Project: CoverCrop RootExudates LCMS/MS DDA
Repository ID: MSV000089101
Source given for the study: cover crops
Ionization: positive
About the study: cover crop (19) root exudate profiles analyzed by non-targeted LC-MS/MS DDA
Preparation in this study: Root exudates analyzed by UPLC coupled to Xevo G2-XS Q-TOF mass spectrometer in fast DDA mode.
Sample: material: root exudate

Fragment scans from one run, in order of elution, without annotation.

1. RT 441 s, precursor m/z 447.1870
112.1104	5
137.0283	5
137.0392	6
333.1689	62
334.1747	4
348.1334	6
391.1500	100
392.1448	7
392.1591	5
402.1959	7
406.2288	4
416.7761	4

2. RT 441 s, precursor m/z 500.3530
59.0503	21
59.0563	7
115.0758	10
117.0913	100
124.1119	8
138.0929	25
152.1065	58
157.0888	5
170.1211	5
175.1322	30
175.1426	5
231.1254	9
233.1816	5
238.1819	6
245.1423	5
252.1966	42
326.2326	6
337.0777	6

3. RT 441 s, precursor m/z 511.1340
149.0237	6
189.0572	3
207.0650	16
265.1074	100
266.1117	12
453.1148	7

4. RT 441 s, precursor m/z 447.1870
112.1138	7
126.1296	5
137.0311	17
189.0632	5
244.0759	5
244.1498	5
255.0833	6
305.1902	5
313.1591	15
333.1671	60
334.1678	6
334.1807	5
337.1595	5
365.2321	9
391.1515	100
392.1552	13
400.3672	5
404.2487	5

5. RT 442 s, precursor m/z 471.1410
149.0234	83
150.0270	5
171.0441	5
189.0549	99
190.0582	10
207.0654	73
208.0684	7
247.0966	20
265.1072	13
297.0396	100
298.0428	14
337.0710	3
339.0865	12
355.0812	100
356.0848	18
413.1233	13

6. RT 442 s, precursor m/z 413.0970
149.0236	67
150.0275	3
189.0553	40
190.0591	3
207.0650	12
207.0741	4
297.0399	100
298.0430	13
355.0817	24
356.0851	3

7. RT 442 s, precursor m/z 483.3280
59.0494	63
112.1116	16
117.0898	82
117.0986	55
149.0264	18
175.1328	13
189.0562	16
189.0651	13
206.0481	38
207.0686	14
265.1090	43
297.0322	20
297.0471	18
355.0826	100
385.0260	25
385.1778	20
401.2554	14
467.2346	14

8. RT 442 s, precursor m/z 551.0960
99.0124	3
112.1168	5
149.0230	8
171.0102	7
179.0328	41
207.0674	34
229.0483	100
230.0535	8
355.0967	4
363.1093	5
385.0897	4
413.1241	7
435.0978	5
469.0815	11
511.1496	10
511.1676	10

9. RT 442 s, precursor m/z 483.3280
59.0486	23
59.0532	27
59.0573	18
79.0573	15
117.0900	85
149.0227	22
189.0557	38
206.0431	34
207.0624	13
207.0698	31
221.0466	27
247.1004	17
265.1111	15
297.0426	29
355.0833	100
413.1413	17
467.2327	29
474.3414	18

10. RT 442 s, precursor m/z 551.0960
89.0680	3
149.0231	5
171.0087	9
179.0316	48
207.0624	29
207.0720	23
229.0482	100
230.0556	5
363.1181	4
413.1299	10
414.1324	6
435.0978	4
469.0809	7
469.0983	4
480.0266	3
511.1605	30

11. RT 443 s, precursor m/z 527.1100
103.0759	49
112.1109	67
126.1261	65
133.0869	49
149.0194	45
175.1375	67
202.1349	52
207.0624	79
207.0760	69
245.0420	100
265.1071	51
303.0945	69
343.2490	70
362.2715	45
411.0364	41
444.9652	40
446.1764	44
469.0771	68

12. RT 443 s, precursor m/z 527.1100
103.0758	65
112.1141	37
126.1328	45
143.1184	39
149.0231	34
150.1258	39
157.1001	34
207.0689	100
222.0910	47
245.0359	51
265.1056	66
272.1369	36
305.1135	45
411.0409	52
447.4079	35
464.2453	37
469.0788	60
519.3260	61

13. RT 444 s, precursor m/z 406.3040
71.0861	9
93.0717	11
99.0813	41
100.1128	17
105.0701	10
112.1139	10
119.0843	8
131.0864	20
131.0937	9
163.1106	14
165.1285	11
173.1324	45
177.1281	17
191.1433	92
192.1478	10
261.2228	9
271.2076	27
289.2167	100

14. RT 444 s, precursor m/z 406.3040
93.0686	14
99.0768	14
99.0824	41
100.1142	28
105.0755	16
112.1125	11
117.0770	11
125.0970	14
131.0871	27
147.1176	23
163.1128	38
173.1326	36
177.1357	14
191.1447	77
261.2226	18
271.2085	43
289.2178	100
290.2206	23

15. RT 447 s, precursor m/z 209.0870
68.9955	5
79.0527	3
83.0502	8
97.0648	6
107.0507	7
107.0918	4
109.0292	3
111.0444	6
121.1038	4
125.0603	14
153.0571	4
179.1073	74
180.1102	4
181.1221	9
181.1300	3
193.1250	16
194.1309	100
195.1399	3

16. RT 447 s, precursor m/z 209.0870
68.9966	7
83.0486	6
91.0560	4
93.0704	3
105.0709	4
107.0511	5
111.0461	5
125.0604	10
149.0961	3
153.0560	3
179.1075	77
180.1120	4
181.1203	5
181.1294	4
193.1242	14
194.1302	100
195.1277	3
195.1366	8

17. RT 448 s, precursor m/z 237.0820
67.0581	14
83.0508	35
93.0682	10
97.0660	10
107.0867	17
109.0308	18
111.0446	100
125.0634	13
135.0446	23
137.0263	12
137.0962	19
153.0547	11
163.1154	14
175.0732	16
177.0910	13
181.1230	11
191.1053	32
195.1018	9

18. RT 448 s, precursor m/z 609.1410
149.0233	6
207.0660	19
229.0476	100
230.0501	5
265.1074	67
266.1118	5

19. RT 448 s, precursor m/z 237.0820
67.0534	19
83.0485	27
83.0550	16
91.0545	23
105.0741	25
107.0826	29
107.0884	15
109.0301	32
111.0438	100
113.0953	14
119.0914	18
123.0826	19
125.0621	45
137.0969	67
153.0564	25
175.0723	29
177.0940	20
191.1100	58

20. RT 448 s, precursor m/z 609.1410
149.0242	4
171.0055	4
207.0674	22
229.0482	100
230.0496	6
265.1084	74
266.1090	7
469.2079	5

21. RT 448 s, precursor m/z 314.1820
98.0609	6
107.0494	20
135.0813	100
136.0812	3
151.1255	4
180.1436	5

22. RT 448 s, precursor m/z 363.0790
121.0269	3
149.0238	100
150.0241	5
189.0563	18
207.0656	10
207.0747	4

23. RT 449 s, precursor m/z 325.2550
83.0863	5
98.0970	4
100.1126	16
107.0861	4
110.0971	3
124.1130	6
138.1285	5
163.1493	12
180.1750	100
181.1776	10
190.1605	5
208.1697	94
209.1741	12
226.1815	5

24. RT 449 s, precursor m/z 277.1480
91.0567	29
93.0757	34
95.0858	41
109.1062	25
121.1031	28
129.0736	37
133.0972	22
149.0201	42
149.0258	45
195.1048	28
195.1534	32
195.1887	100
201.0504	27
204.0843	47
215.1934	26
230.1492	36
241.2211	24
260.1217	23

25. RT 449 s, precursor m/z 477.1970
377.1318	24
392.1556	100
393.1592	14

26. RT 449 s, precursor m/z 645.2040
101.0611	8
149.0254	23
157.0512	26
189.0567	10
207.0648	57
207.0744	20
215.0930	27
247.0998	31
265.1092	54
277.0732	20
335.1137	8
355.0822	53
413.1266	100
414.1246	13
453.1581	17
471.1678	39
569.1683	15
627.2147	31

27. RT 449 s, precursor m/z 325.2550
100.1127	14
107.0866	5
124.1127	6
138.1271	5
163.1493	11
180.1749	100
181.1792	9
190.1610	3
208.1697	81
209.1736	9
226.1835	3

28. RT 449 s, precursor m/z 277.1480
79.0561	36
91.0502	43
93.0661	36
93.0745	34
95.0516	55
95.0892	64
107.0858	70
117.0692	31
119.0832	37
145.1257	34
157.0701	31
167.1260	31
175.0788	41
195.1830	77
201.0472	81
203.0961	44
204.0922	100
231.1280	36

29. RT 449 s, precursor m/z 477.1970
377.1316	24
378.1368	3
392.1559	100
393.1597	12

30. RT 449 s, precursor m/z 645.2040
87.0447	24
101.0603	24
149.0230	28
157.0498	37
207.0646	95
207.0775	21
215.0942	27
247.0971	36
265.1083	78
355.0793	59
395.1220	15
413.1221	100
414.1264	15
422.1669	12
453.1465	12
471.1677	56
587.1785	13
627.2083	22

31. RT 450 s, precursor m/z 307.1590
95.0887	17
105.0718	16
109.1015	17
121.0967	24
124.1153	14
135.1175	14
135.1270	16
149.0981	12
151.0697	22
157.0057	14
180.1405	15
180.1755	100
181.0603	18
190.1250	17
208.1380	14
219.1543	25
220.1705	33
247.1690	12

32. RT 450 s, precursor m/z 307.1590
93.0719	22
129.0803	20
135.0825	43
135.0902	21
136.0850	100
138.0881	17
145.1066	25
162.1302	17
179.1048	20
180.1807	17
186.1182	20
190.1267	16
201.1340	15
208.1335	36
221.0783	16
225.2008	14
289.2166	14
290.2164	13

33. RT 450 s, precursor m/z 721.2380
103.0727	1
117.0950	1
147.0991	1
147.1067	1
161.1190	1
205.1463	1
219.1626	1
250.1683	1
529.2150	1
721.2464	100

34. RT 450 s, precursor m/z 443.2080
111.0493	13
112.1185	14
116.0700	13
135.0821	12
149.0249	26
158.0621	13
204.9819	15
210.1137	12
290.1939	16
308.2473	12
332.2705	16
343.1798	35
344.1718	15
361.1949	100
362.1929	39
362.3162	21
425.2182	22
427.1535	12

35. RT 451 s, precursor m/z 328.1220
80.9762	7
98.9838	100
98.9907	45
115.0564	4
134.0693	4
135.0806	6
146.1036	4
157.1016	8
161.1051	6
203.0693	25
204.9757	7
241.1711	5
246.1104	6
247.0710	6
247.2210	4
255.1477	4
287.1679	10
311.3600	7

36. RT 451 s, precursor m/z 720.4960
89.0600	38
101.0625	21
103.0740	67
103.0806	21
115.0812	16
117.0896	30
133.0870	30
133.0972	22
145.1294	16
147.1027	100
147.1115	33
161.1171	39
191.1309	25
205.1443	66
219.1581	17
249.1724	24
423.3018	13
609.6389	23

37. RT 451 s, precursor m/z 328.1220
80.9744	5
98.9847	100
135.1164	5
140.0413	6
157.1032	6
164.0547	6
170.1057	3
175.1138	5
191.1501	7
203.0688	34
203.0836	5
204.0731	4
204.9785	5
246.1178	4
272.9236	4
282.1942	4
287.1681	5
299.1971	5

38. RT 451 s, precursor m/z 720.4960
89.0605	22
101.0586	26
103.0762	82
117.0923	19
133.0869	30
147.1004	98
161.1173	90
191.1234	16
191.1334	24
205.1427	100
263.1850	15
307.2155	28
321.2291	13
442.1698	15
624.9093	13
642.8715	14
675.2806	18
703.4849	20

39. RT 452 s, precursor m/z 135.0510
77.0398	53
79.0555	8
91.0555	16
91.0633	3
95.0488	5
107.0495	100
115.0534	8
120.0573	7

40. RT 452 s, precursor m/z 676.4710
89.0569	14
89.0615	18
101.0605	12
101.0687	13
103.0742	65
103.0820	38
117.0891	13
133.0844	25
133.0973	12
147.1020	100
161.1106	12
161.1176	35
191.1258	11
191.1353	12
205.1381	24
205.1474	22
219.1603	25
659.4573	18

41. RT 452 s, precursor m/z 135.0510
77.0385	60
78.0444	6
79.0513	6
79.0568	4
91.0522	7
91.0588	10
107.0496	100
115.0524	7
119.0495	5
120.0575	6

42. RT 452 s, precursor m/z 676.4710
89.0615	43
103.0750	59
103.0828	11
117.0925	22
133.0862	27
147.1005	100
147.1073	32
161.1186	63
191.1306	43
205.1372	16
205.1535	18
219.1626	33
249.1708	23
263.1826	17
263.1924	12
307.2124	18
553.1185	10
676.4617	29

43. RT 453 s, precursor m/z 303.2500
139.1231	100
140.1258	5
221.2016	62
222.2042	5

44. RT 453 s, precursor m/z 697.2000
215.0916	1
295.1172	1
339.1223	1
483.1270	5
484.1188	1
557.2525	1
697.2102	100

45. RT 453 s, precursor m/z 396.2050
140.1068	4
158.1124	3
158.1195	3
240.1965	100
241.1997	12

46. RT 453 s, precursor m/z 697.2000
207.0627	1
215.0903	1
295.1130	1
339.1276	1
483.1270	4
484.1318	1
557.2560	1
697.2092	100

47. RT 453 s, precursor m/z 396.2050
140.1062	7
158.1195	10
240.1965	100
241.2017	14

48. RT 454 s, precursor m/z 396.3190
140.1082	8
158.1172	8
240.1958	100
241.2014	11

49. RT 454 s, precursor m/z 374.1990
103.0808	30
135.0854	21
160.0406	25
160.0497	21
200.0711	23
209.1691	28
213.0894	24
213.1340	23
215.0335	45
234.1487	21
257.0799	39
275.0930	30
275.1545	26
292.2229	100
292.2348	29
293.2238	24
293.2556	27
357.2244	23

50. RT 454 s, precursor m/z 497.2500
83.0809	35
112.1182	93
119.0937	49
133.0549	37
137.0665	38
161.0692	43
246.1590	100
247.1538	68
265.1034	61
294.1737	63
304.1566	43
346.0889	37
370.1624	37
387.2679	72
403.2198	40
415.2495	38
479.3142	37
480.2006	45

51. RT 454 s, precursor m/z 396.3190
140.1066	7
158.1184	8
240.1964	100
241.1993	10

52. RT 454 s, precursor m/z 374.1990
160.0433	16
174.1359	11
215.0338	22
215.0437	15
216.0390	12
247.1542	16
257.0781	16
257.0934	18
265.2561	11
269.1998	13
274.0973	11
275.0934	26
275.1039	13
292.2247	100
293.1231	12
293.2278	22
293.2438	18
357.2183	19

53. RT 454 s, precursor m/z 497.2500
99.0551	53
112.1107	95
132.0725	54
149.0231	49
207.0637	39
207.0771	53
226.1933	40
246.1525	100
253.1429	37
260.1137	44
329.1994	35
333.1666	40
340.2709	52
398.2022	84
403.1927	42
415.2657	49
421.1606	63
430.2972	35

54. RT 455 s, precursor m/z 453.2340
85.0287	27
141.0668	7
159.0766	100
160.0781	3
161.0978	4
175.1122	17
203.1068	8
221.1175	70
222.1225	7
435.2517	4

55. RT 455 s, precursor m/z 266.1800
99.0407	12
105.0688	8
112.1157	27
127.1134	16
149.0225	21
150.0242	15
150.0350	11
155.1032	9
155.1132	15
165.0821	10
183.0719	10
184.1350	100
184.1430	40
185.0701	9
222.1271	11
223.1254	10
238.9280	14
250.1576	10

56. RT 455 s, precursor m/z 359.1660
120.9644	17
120.9747	5
121.0322	5
123.0420	7
145.1003	6
167.1042	12
171.0818	5
173.0976	11
175.0850	6
229.0584	5
229.0725	6
233.0932	5
234.1467	5
247.0716	100
248.0662	8
248.0854	5
266.1563	7
345.1875	8

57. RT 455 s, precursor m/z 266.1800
77.0191	28
81.0684	32
83.0518	29
105.0682	70
112.1167	42
122.0429	29
127.1156	51
133.1003	46
155.0394	30
155.1081	35
155.1148	66
181.0506	68
184.1279	47
184.1400	100
208.0985	44
221.1756	30
251.1644	49
252.1845	50

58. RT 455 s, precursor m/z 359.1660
120.9667	9
121.0306	7
144.0804	6
145.0641	6
167.1057	20
199.0846	11
211.1007	7
229.0643	9
247.0706	100
247.0846	15
261.2172	6
266.1653	7
277.2019	5
277.2127	6
285.1957	7
324.2436	7
345.1647	6
345.1859	6

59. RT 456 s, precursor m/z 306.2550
83.0838	16
100.1141	9
125.1079	100
126.1090	7
135.0861	5
135.1178	6
142.1327	13
142.1395	11
149.0979	6
151.1119	5
160.1154	5
188.1075	12
196.1306	5
207.1815	6
218.0468	6
224.2135	69
225.2168	6
279.2181	8

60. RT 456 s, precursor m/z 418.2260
125.1025	52
131.0859	44
191.1498	38
191.1806	46
236.1940	56
240.1088	36
281.1535	40
310.1832	37
319.1962	51
336.1312	42
336.2144	51
337.2522	88
359.1451	100
377.1257	39
385.2105	66
400.2664	43
401.2479	65
401.3076	38

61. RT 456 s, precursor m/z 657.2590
87.0462	22
157.0479	61
215.0906	100
299.1116	34
367.1304	35
367.1411	36
381.1518	54
381.1611	24
453.1638	26
467.1911	50
485.2002	32
486.2177	29
538.9582	29
545.4894	22
553.2280	66
571.2403	23
640.3932	25

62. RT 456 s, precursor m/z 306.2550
83.0876	16
100.1165	7
105.0695	8
107.0883	6
125.1083	100
136.0766	8
142.1351	11
178.1183	6
188.1081	11
188.1181	6
189.1333	7
221.1621	7
224.1205	8
224.1331	31
224.2102	56
224.2242	14
225.2092	6
306.2504	9

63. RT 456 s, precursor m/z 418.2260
67.0559	38
95.0484	42
109.1029	44
112.1145	57
126.1302	43
149.0340	48
153.0610	54
157.0984	49
166.1233	52
177.0584	41
186.0988	38
259.1689	40
278.1512	39
337.2467	100
363.8136	41
383.1981	38
400.2329	49
401.2883	40

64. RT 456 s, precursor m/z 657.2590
157.0906	18
201.0756	23
207.0617	27
215.0930	100
265.1024	28
281.0983	18
359.1929	17
399.1711	26
436.3661	30
451.1556	26
453.1760	33
468.2786	21
482.8011	27
485.1944	21
499.3024	25
546.3518	22
547.3378	22
640.3242	17

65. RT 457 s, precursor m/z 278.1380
98.0220	9
98.0276	12
135.0699	4
173.0532	4
178.0868	100
179.0909	7
201.0466	82
260.1647	84
261.1675	15

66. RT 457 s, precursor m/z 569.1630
149.0206	19
149.0288	24
157.0479	7
189.0569	35
207.0648	50
229.0482	8
247.0592	10
247.0966	6
265.1066	61
297.0376	17
297.0535	6
323.1428	7
345.1329	11
355.0816	100
356.0845	9
413.1231	100
414.1278	24
511.1716	7

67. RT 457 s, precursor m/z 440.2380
112.1159	16
133.0928	21
145.1088	37
149.0213	24
149.0275	52
165.1266	17
189.0598	26
207.0631	13
207.0711	17
215.0477	21
217.0837	14
297.0419	100
344.2674	14
355.1128	13
358.2400	20
359.2480	13
383.1102	16
400.2288	12

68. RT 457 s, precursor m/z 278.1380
83.0838	3
98.0249	21
173.0508	3
178.0860	100
179.0910	9
201.0465	81
260.1644	89
261.1680	13

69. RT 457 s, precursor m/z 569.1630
149.0224	26
189.0553	17
207.0591	17
207.0670	46
247.0567	17
247.0988	20
265.1073	100
266.1072	8
297.0433	21
323.1516	15
345.1310	9
355.0821	73
356.0808	9
363.1023	12
413.1235	87
414.1291	18
511.1513	17
511.1736	7

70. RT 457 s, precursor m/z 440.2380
121.1031	45
125.1061	25
133.0856	27
135.1192	38
149.0257	71
150.1381	28
161.1340	30
207.0670	30
210.1474	29
273.2201	25
297.0283	43
297.0432	100
314.1196	34
358.1998	28
395.2036	36
399.1953	28
422.3440	39
423.2798	29

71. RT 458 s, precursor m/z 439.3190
95.0852	49
107.0861	100
109.1039	53
119.0863	47
121.1024	52
145.0997	49
147.1186	60
149.1313	65
175.1480	56
177.1653	49
187.1517	60
201.1639	56
203.1819	63
215.1783	56
219.1729	46
227.1794	53
285.2243	51
421.3483	80

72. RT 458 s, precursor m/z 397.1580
100.1140	16
110.0345	100
112.1120	17
123.0414	70
123.0502	14
153.0870	12
179.1591	13
197.0752	11
207.1524	11
209.0786	23
210.0839	34
210.0965	22
211.0896	12
211.0998	17
292.2132	13
297.2598	12
315.2690	15
357.2086	31

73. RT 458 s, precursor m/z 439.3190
95.0850	100
109.1014	63
119.0894	49
121.1050	51
133.1013	77
135.1177	82
139.1123	51
149.1300	86
159.1181	55
161.1328	74
163.1480	49
173.1327	57
177.1651	56
187.1498	61
201.1644	72
215.1811	67
227.1825	52
421.3472	86

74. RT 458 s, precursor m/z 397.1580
110.0320	100
112.1150	14
123.0407	51
171.1456	16
209.0784	18
211.0861	10
211.0960	13
241.0752	12
261.1541	10
268.2144	10
277.1775	10
287.1441	10
297.2662	14
315.2394	10
315.2581	11
357.2180	22
366.1377	20
382.1647	16
